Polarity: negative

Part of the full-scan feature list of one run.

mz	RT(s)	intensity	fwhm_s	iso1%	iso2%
117.930	361	1.4e1	3	-	-
579.037	361	7.1e0	4	-	-
529.016	362	3.0e1	3	-	-
133.011	362	1.0e1	7	-	-
547.034	363	3.5e1	6	-	-
448.080	363	1.9e1	4	-	-
592.025	363	2.0e1	4	-	-
146.936	364	2.0e1	7	-	-
101.020	364	8.1e0	7	-	-
430.119	364	2.6e1	5	-	-
496.093	364	1.7e1	3	-	-
593.035	364	1.3e1	5	-	-
855.351	364	5.1e0	5	-	-
173.873	365	1.1e1	3	-	-
218.860	365	8.1e0	4	-	-
589.006	365	7.1e0	3	-	-
678.147	365	1.1e1	5	-	-
103.923	366	1.2e1	7	-	-
162.983	366	9.4e0	6	-	-
225.116	367	2.3e1	5	-	-
100.934	367	1.4e1	4	-	-
877.398	368	4.1e0	4	-	-
112.980	368	6.1e0	3	-	-
791.311	368	5.1e0	4	-	-
641.120	369	1.1e1	7	-	-
123.911	369	4.1e0	4	-	-
102.949	370	3.0e1	19	-	-
429.181	370	2.2e1	6	-	-
367.105	370	5.1e0	5	-	-
521.337	370	1.7e1	8	-	-
842.302	370	7.1e0	8	-	-
551.175	371	2.2e1	4	-	-
747.382	371	1.3e1	5	-	-
117.927	371	1.0e1	5	-	-
172.862	371	5.1e0	3	-	-
171.101	371	4.1e0	5	-	-
478.090	371	1.1e1	4	-	-
552.193	371	5.6e0	9	-	-
747.367	372	1.3e1	5	-	-
859.259	372	8.1e0	3	-	-
551.183	372	2.8e1	4	-	-
690.101	373	1.5e1	8	-	-
183.012	373	1.2e1	4	-	-
549.317	373	3.0e0	5	-	-
469.161	373	8.9e0	3	-	-
112.980	373	5.5e0	3	-	-
770.287	374	3.0e0	4	-	-
561.325	374	1.5e1	11	-	-
178.983	374	1.0e1	4	-	-
206.977	375	1.6e1	3	-	-
100.931	375	1.7e1	5	-	-
563.340	375	1.2e1	6	-	-
144.921	376	6.5e0	5	-	-
125.875	376	1.2e1	5	-	-
476.106	377	1.5e1	4	-	-
223.058	377	1.3e1	3	-	-
183.013	377	1.2e1	4	-	-
841.275	377	2.5e1	5	-	-
690.093	377	1.7e1	7	-	-
541.291	377	1.2e1	3	-	-
162.982	377	1.1e1	4	-	-
100.935	378	1.7e1	8	-	-
118.990	378	5.1e0	9	-	-
103.924	379	1.1e1	4	-	-
113.029	379	6.1e0	5	-	-
555.285	379	4.1e0	4	-	-
101.945	380	6.4e0	2	-	-
803.301	380	7.1e0	4	-	-
562.337	380	3.0e0	6	-	-
469.179	381	1.1e1	3	-	-
715.255	381	3.1e0	4	-	-
790.203	381	3.0e0	6	-	-
223.098	381	1.5e1	8	-	-
617.301	381	5.1e0	6	-	-
640.112	382	3.7e1	6	-	-
596.108	382	9.1e0	6	-	-
145.934	382	8.1e0	6	-	-
615.307	382	4.1e0	4	-	-
595.109	383	1.4e1	3	-	-
611.163	383	1.2e1	5	-	-
125.873	383	1.1e1	3	-	-
1083.417	383	5.1e0	3	-	-
133.014	384	1.1e1	8	-	-
606.354	384	7.8e0	3	-	-
621.357	384	6.1e0	5	-	-
134.992	385	8.1e0	5	-	-
617.301	385	5.1e0	6	-	-
206.976	386	2.4e1	4	-	-
438.034	386	1.5e1	3	-	-
262.865	386	9.1e0	6	-	-
141.869	386	4.1e0	3	-	-
103.921	386	1.4e1	5	-	-
519.314	387	2.3e1	6	-	-
135.116	387	1.3e1	7	-	-
190.933	387	1.0e1	4	-	-
178.979	388	1.1e1	8	-	-
160.843	388	5.1e0	4	-	-
605.351	388	1.6e1	5	-	-
143.868	388	5.1e0	4	-	-
162.985	389	1.2e1	11	-	-
565.316	389	6.1e0	4	-	-
541.295	389	8.1e0	5	-	-
135.901	390	5.1e0	5	-	-
102.949	390	2.6e1	10	-	-
217.859	390	4.1e0	4	-	-
144.930	391	6.1e0	5	-	-
492.100	391	6.1e0	4	-	-
170.870	391	5.1e0	5	-	-
137.012	392	3.2e1	4	-	-
306.076	392	1.8e1	8	-	-
603.333	392	1.5e1	6	-	-
101.947	392	5.6e0	5	-	-
118.996	392	5.2e0	5	-	-
561.322	393	9.6e0	6	-	-
174.865	393	6.4e0	3	-	-
262.857	393	8.1e0	3	-	-
118.927	393	6.1e0	3	-	-
173.874	394	1.2e1	3	-	-
168.836	394	3.0e0	4	-	-
603.340	395	2.2e1	6	-	-
133.011	395	5.1e0	4	-	-
789.281	395	9.1e0	4	-	-
123.904	395	8.1e0	13	-	-
100.935	396	1.2e1	5	-	-
206.974	397	2.4e1	9	-	-
607.162	397	1.1e1	4	-	-
587.352	397	7.7e0	3	-	-
125.874	398	1.7e1	6	-	-
150.913	398	6.5e0	6	-	-
828.283	398	1.9e1	4	-	-
112.983	398	4.1e0	5	-	-
306.078	399	3.2e1	6	-	-
179.112	399	6.1e0	6	-	-
126.880	399	4.2e0	2	-	-
827.289	400	3.9e1	8	51	-
146.937	400	2.3e1	3	-	-
525.315	400	1.7e1	6	-	-
174.879	400	1.1e1	5	-	-
585.331	400	3.3e1	6	-	-
127.870	400	1.4e1	9	-	-
506.108	401	2.7e1	3	-	-
561.328	401	1.1e1	10	-	-
112.988	401	1.0e1	6	-	-
543.324	402	2.3e1	3	-	-
534.071	402	2.0e1	6	-	-
118.992	402	8.5e0	17	-	-
535.083	403	1.5e1	3	-	-
125.872	403	1.2e1	6	-	-
306.072	404	2.3e1	4	-	-
126.878	405	3.0e0	4	-	-
173.872	405	1.4e1	8	-	-
145.930	406	9.1e0	5	-	-
172.862	406	5.1e0	3	-	-
117.931	407	1.6e1	10	-	-
183.017	407	2.1e1	8	-	-
172.867	408	6.1e0	4	-	-
114.936	409	8.4e0	7	-	-
159.871	409	9.1e0	3	-	-
112.988	409	7.9e0	6	-	-
178.981	411	9.5e0	8	-	-
833.390	412	4.1e0	5	-	-
125.930	412	6.2e0	4	-	-
587.334	413	5.1e0	5	-	-
165.902	413	4.1e0	4	-	-
102.951	413	2.1e1	5	-	-
134.894	413	1.4e1	4	-	-
127.868	413	8.6e0	4	-	-
541.309	413	8.1e0	3	-	-
162.982	414	1.4e1	9	-	-
146.935	415	1.3e1	7	-	-
563.340	415	4.1e0	3	-	-
160.844	416	1.2e1	3	-	-
188.910	416	6.1e0	4	-	-
162.985	416	1.7e1	8	-	-
127.871	417	1.5e1	5	-	-
117.922	417	1.5e1	4	-	-
492.111	417	7.1e0	5	-	-
122.891	417	5.2e0	3	-	-
159.859	417	5.1e0	4	-	-
479.255	417	4.4e1	5	-	-
100.933	418	2.1e1	12	-	-
145.930	418	1.4e1	4	-	-
157.859	418	6.0e0	4	-	-
102.949	419	2.8e1	22	-	-
174.872	420	7.0e0	4	-	-
206.973	420	2.0e1	8	-	-
190.925	421	5.1e0	5	-	-
125.874	422	1.7e1	9	-	-
585.324	422	1.6e1	4	-	-
118.931	422	8.1e0	5	-	-
123.903	422	7.1e0	3	-	-
118.993	422	8.1e0	5	-	-
114.934	423	1.1e1	8	-	-
161.864	423	4.1e0	4	-	-
122.896	424	8.1e0	3	-	-
162.982	424	1.4e1	3	-	-
160.846	424	8.3e0	5	-	-
117.930	425	1.9e1	5	-	-
112.985	426	7.1e0	6	-	-
123.899	427	7.2e0	11	-	-
133.016	427	6.1e0	5	-	-
160.840	428	9.1e0	4	-	-
146.939	429	1.9e1	14	-	-
165.912	429	3.0e0	3	-	-
183.013	429	1.3e1	10	-	-
155.875	430	3.0e0	3	-	-
103.921	431	1.8e1	10	-	-
153.878	431	6.5e0	7	-	-
125.874	432	2.4e1	11	-	-
117.928	432	1.3e1	8	-	-
137.009	432	4.2e1	33	-	-
145.931	432	1.2e1	19	-	-
206.968	433	1.2e1	4	-	-
144.917	433	9.4e0	5	-	-
135.907	433	7.0e0	7	-	-
173.871	434	1.7e1	4	-	-
127.872	434	1.6e1	16	-	-
162.839	435	1.0e1	3	-	-
115.920	435	3.1e1	52	-	-
134.986	435	1.6e1	6	-	-
127.867	435	1.2e1	7	-	-
102.947	437	2.4e1	4	-	-
114.938	437	9.1e0	11	-	-
161.895	437	6.1e0	3	-	-
206.975	438	1.8e1	9	-	-
112.987	438	9.1e0	6	-	-
134.989	439	1.1e1	4	-	-
141.867	439	8.1e0	6	-	-
242.179	439	2.5e1	7	-	-
100.937	439	1.6e1	4	-	-
352.854	440	8.1e0	6	-	-
926.343	440	6.1e0	4	-	-
112.981	440	4.1e0	7	-	-
127.872	440	1.5e1	5	-	-
115.919	441	2.5e1	5	-	-
162.985	441	2.1e1	12	-	-
476.095	441	1.4e1	5	-	-
183.012	441	1.2e1	8	-	-
128.933	442	7.6e0	5	-	-
117.932	443	1.7e1	8	-	-
136.896	443	9.0e0	5	-	-
458.159	443	1.4e1	4	-	-
731.389	444	1.7e1	5	-	-
197.803	444	3.0e0	5	-	-
115.922	445	3.1e1	5	-	-
146.940	445	1.6e1	4	-	-
134.893	446	1.4e1	4	-	-
145.929	447	1.4e1	5	-	-
144.923	447	1.2e1	3	-	-
215.864	447	7.1e0	3	-	-
206.971	448	1.7e1	5	-	-
731.373	449	1.1e1	7	-	-
160.846	449	1.0e1	5	-	-
171.875	450	5.3e0	4	-	-
127.873	450	1.4e1	4	-	-
329.229	450	7.1e0	4	-	-
172.834	451	6.1e0	4	-	-
103.921	451	1.2e1	4	-	-
178.982	451	9.8e0	9	-	-
207.843	451	7.1e0	4	-	-
143.873	451	3.0e0	4	-	-
118.993	452	7.1e0	3	-	-
477.107	452	5.2e0	4	-	-
102.949	453	2.8e1	32	-	-
125.876	453	1.8e1	5	-	-
146.939	453	1.7e1	6	-	-
197.808	453	8.1e0	4	-	-
134.985	453	7.5e0	8	-	-
262.855	454	9.1e0	3	-	-
161.863	454	7.1e0	3	-	-
135.897	454	9.1e0	9	-	-
183.015	455	1.5e1	4	-	-
145.925	455	1.0e1	5	-	-
170.837	456	6.1e0	8	-	-
115.920	457	3.5e1	9	-	-
114.935	457	1.2e1	3	-	-
173.871	458	1.8e1	5	-	-
174.877	459	1.4e1	7	-	-
677.135	459	7.1e0	7	-	-
172.874	459	9.1e0	5	-	-
162.834	459	7.1e0	7	-	-
425.106	460	5.1e0	4	-	-
578.056	460	3.0e0	7	-	-
125.873	460	2.5e1	12	-	-
151.921	461	4.1e0	5	-	-
117.930	462	1.7e1	6	-	-
141.866	462	8.1e0	5	-	-
125.927	462	1.0e1	7	-	-
137.009	463	4.1e1	7	-	-
144.922	463	1.3e1	11	-	-
123.902	463	8.1e0	3	-	-
160.848	463	5.5e0	2	-	-
162.983	464	1.3e1	4	-	-
262.864	464	9.5e0	4	-	-
861.378	464	5.1e0	4	-	-
225.893	464	4.1e0	4	-	-
119.914	464	3.0e0	4	-	-
175.874	465	6.1e0	4	-	-
178.982	466	1.1e1	3	-	-
162.838	466	7.8e0	4	-	-
206.972	467	1.7e1	4	-	-
187.851	467	1.2e1	3	-	-
114.939	467	1.0e1	11	-	-
146.933	467	8.1e0	2	-	-
172.830	467	5.1e0	6	-	-
144.923	468	1.8e1	8	-	-
525.332	468	5.1e0	5	-	-
100.935	468	2.2e1	8	-	-
157.860	468	4.1e0	3	-	-
174.878	469	1.2e1	5	-	-
127.871	469	1.6e1	7	-	-
103.919	469	1.2e1	5	-	-
178.979	469	9.1e0	3	-	-
425.095	470	5.1e0	4	-	-
122.893	470	8.1e0	4	-	-
153.882	471	5.1e0	6	-	-
137.009	473	3.4e1	10	-	-
531.267	473	6.1e0	5	-	-
102.949	473	3.2e1	43	-	-
171.878	473	5.1e0	4	-	-
102.945	474	2.3e1	5	-	-
218.867	474	1.0e1	6	-	-
178.980	474	8.7e0	5	-	-
101.930	474	7.1e0	5	-	-
170.837	475	9.1e0	7	-	-
215.864	475	7.1e0	4	-	-
145.934	476	1.0e1	9	-	-
118.993	476	9.1e0	12	-	-
117.928	476	2.0e1	10	-	-
206.973	477	1.6e1	4	-	-
145.930	477	1.6e1	5	-	-
585.326	477	8.1e0	3	-	-
172.858	477	4.4e0	5	-	-
157.862	478	7.1e0	8	-	-
118.923	478	5.2e0	3	-	-
168.836	478	5.1e0	3	-	-
564.099	479	1.8e1	4	-	-
134.987	479	1.2e1	8	-	-
927.348	479	9.1e0	4	-	-
134.893	479	1.9e1	8	-	-
137.010	480	3.5e1	10	-	-
127.871	480	2.1e1	10	-	-
135.898	480	9.1e0	4	-	-
617.042	480	6.1e0	4	-	-
125.874	480	2.2e1	9	-	-
117.927	480	2.0e1	6	-	-
517.101	480	1.6e1	3	-	-
171.876	480	5.4e0	5	-	-
125.926	481	1.1e1	10	-	-
114.937	481	1.0e1	8	-	-
534.106	482	2.2e1	6	-	-
162.833	482	6.1e0	5	-	-
387.793	482	4.1e0	5	-	-
103.920	483	1.7e1	12	-	-
146.940	483	1.6e1	10	-	-
122.894	483	6.4e0	5	-	-
517.088	484	1.8e1	4	-	-
141.867	484	6.1e0	6	-	-
123.901	484	5.1e0	3	-	-
118.990	484	9.9e0	3	-	-
206.976	485	1.7e1	5	-	-
101.940	485	4.1e0	4	-	-
137.007	486	3.4e1	15	-	-
517.104	486	1.6e1	7	44	-
174.872	487	1.2e1	2	-	-
112.987	488	1.0e1	2	-	-
127.876	489	1.5e1	4	-	-
178.976	489	9.8e0	5	-	-
128.922	489	3.0e0	4	-	-
115.924	490	2.5e1	5	-	-
134.893	490	1.8e1	9	-	-
218.866	491	1.3e1	6	-	-
103.919	491	1.3e1	7	-	-
118.930	491	8.1e0	3	-	-
217.867	492	1.0e1	4	-	-
112.985	492	7.1e0	5	-	-
173.867	492	1.4e1	4	-	-
114.934	492	1.3e1	9	-	-
144.920	492	9.5e0	6	-	-
135.896	492	8.1e0	6	-	-
162.982	493	1.5e1	6	-	-
102.946	493	2.1e1	5	-	-
170.824	494	5.1e0	4	-	-
512.250	494	5.1e0	3	-	-
145.947	494	4.1e0	4	-	-
927.374	494	3.0e0	3	-	-
178.980	495	1.3e1	3	-	-
306.081	495	1.1e1	3	-	-
161.861	495	5.1e0	4	-	-
122.892	496	6.1e0	3	-	-
115.922	496	3.2e1	4	-	-
103.923	496	1.6e1	5	-	-
144.930	496	8.9e0	6	-	-
100.932	497	2.3e1	11	-	-
135.904	497	9.8e0	4	-	-
145.930	498	1.6e1	4	-	-
206.971	498	1.6e1	6	-	-
174.828	498	3.0e0	5	-	-
105.936	499	3.0e0	4	-	-
125.929	500	1.0e1	2	-	-
